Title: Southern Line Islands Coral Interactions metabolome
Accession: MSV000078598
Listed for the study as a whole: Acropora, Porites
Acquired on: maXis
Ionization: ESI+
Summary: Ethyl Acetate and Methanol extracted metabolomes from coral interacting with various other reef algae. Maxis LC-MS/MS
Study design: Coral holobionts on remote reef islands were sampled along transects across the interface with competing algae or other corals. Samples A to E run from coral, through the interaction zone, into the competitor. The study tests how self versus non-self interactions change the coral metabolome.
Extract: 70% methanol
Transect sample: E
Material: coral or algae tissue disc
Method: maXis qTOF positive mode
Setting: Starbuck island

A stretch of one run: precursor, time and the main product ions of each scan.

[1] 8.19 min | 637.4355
155.0298 | 45 / 226.9507 | 81 / 252.1044 | 42 / 325.1638 | 45 / 325.2710 | 100 / 376.3170 | 70 / 545.3570 | 52 / 559.2311 | 62 / 581.3611 | 81 / 619.2465 | 96

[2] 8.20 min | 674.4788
116.9442 | 69 / 219.1519 | 73 / 241.8054 | 77 / 250.1017 | 74 / 295.1507 | 100 / 338.2229 | 73 / 361.2632 | 97 / 376.3171 | 82 / 421.2586 | 73 / 671.4576 | 82

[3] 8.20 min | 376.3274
123.1190 | 100 / 152.1439 | 87 / 182.9946 | 85 / 203.1485 | 89 / 207.0191 | 85 / 263.1709 | 94 / 265.0526 | 87 / 289.8441 | 94 / 292.0712 | 96 / 374.2291 | 91

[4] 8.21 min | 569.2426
115.0835 | 64 / 157.0935 | 64 / 223.1015 | 88 / 231.1035 | 75 / 234.1480 | 100 / 262.1462 | 68 / 280.1545 | 73 / 299.2062 | 68 / 341.1801 | 74 / 400.2353 | 68

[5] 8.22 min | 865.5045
332.1854 | 4 / 553.2582 | 100 / 554.2603 | 46 / 555.2678 | 14 / 556.2628 | 5 / 569.2327 | 4

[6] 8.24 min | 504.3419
197.0789 | 91 / 208.1331 | 54 / 236.1216 | 62 / 239.0939 | 53 / 332.1764 | 64 / 390.1813 | 54 / 392.2030 | 100 / 395.1681 | 39 / 444.3047 | 69 / 445.3204 | 62

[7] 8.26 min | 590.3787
89.0757 | 28 / 230.9407 | 24 / 277.1398 | 31 / 277.1833 | 48 / 279.1179 | 28 / 279.1555 | 37 / 280.1519 | 24 / 479.2500 | 24 / 530.3457 | 70 / 588.3517 | 100

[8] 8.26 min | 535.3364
139.0964 | 65 / 149.1372 | 65 / 223.1345 | 65 / 332.1970 | 76 / 335.2216 | 72 / 349.2348 | 71 / 374.2263 | 77 / 424.2057 | 100 / 482.1141 | 67 / 533.3573 | 87

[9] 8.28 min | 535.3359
134.9912 | 47 / 223.0694 | 66 / 249.0962 | 49 / 335.2167 | 100 / 345.3405 | 47 / 365.2013 | 59 / 423.1978 | 75 / 425.2179 | 56 / 492.5051 | 48 / 533.3505 | 61

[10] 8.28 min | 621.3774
197.1320 | 36 / 248.1704 | 35 / 251.1233 | 35 / 307.2226 | 54 / 309.1656 | 48 / 335.2186 | 72 / 336.2267 | 38 / 559.2545 | 34 / 561.3541 | 100 / 619.3973 | 33

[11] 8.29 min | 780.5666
124.9992 | 25 / 184.0730 | 100 / 185.0785 | 46 / 292.1502 | 26 / 319.1951 | 27 / 359.2893 | 27 / 366.8665 | 26 / 462.2598 | 25 / 471.2466 | 30 / 513.3979 | 27

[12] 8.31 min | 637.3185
321.1963 | 19 / 325.1848 | 19 / 329.2000 | 19 / 347.2401 | 19 / 525.1777 | 39 / 552.2628 | 26 / 576.3667 | 22 / 581.2435 | 100 / 582.2383 | 27 / 635.4010 | 24
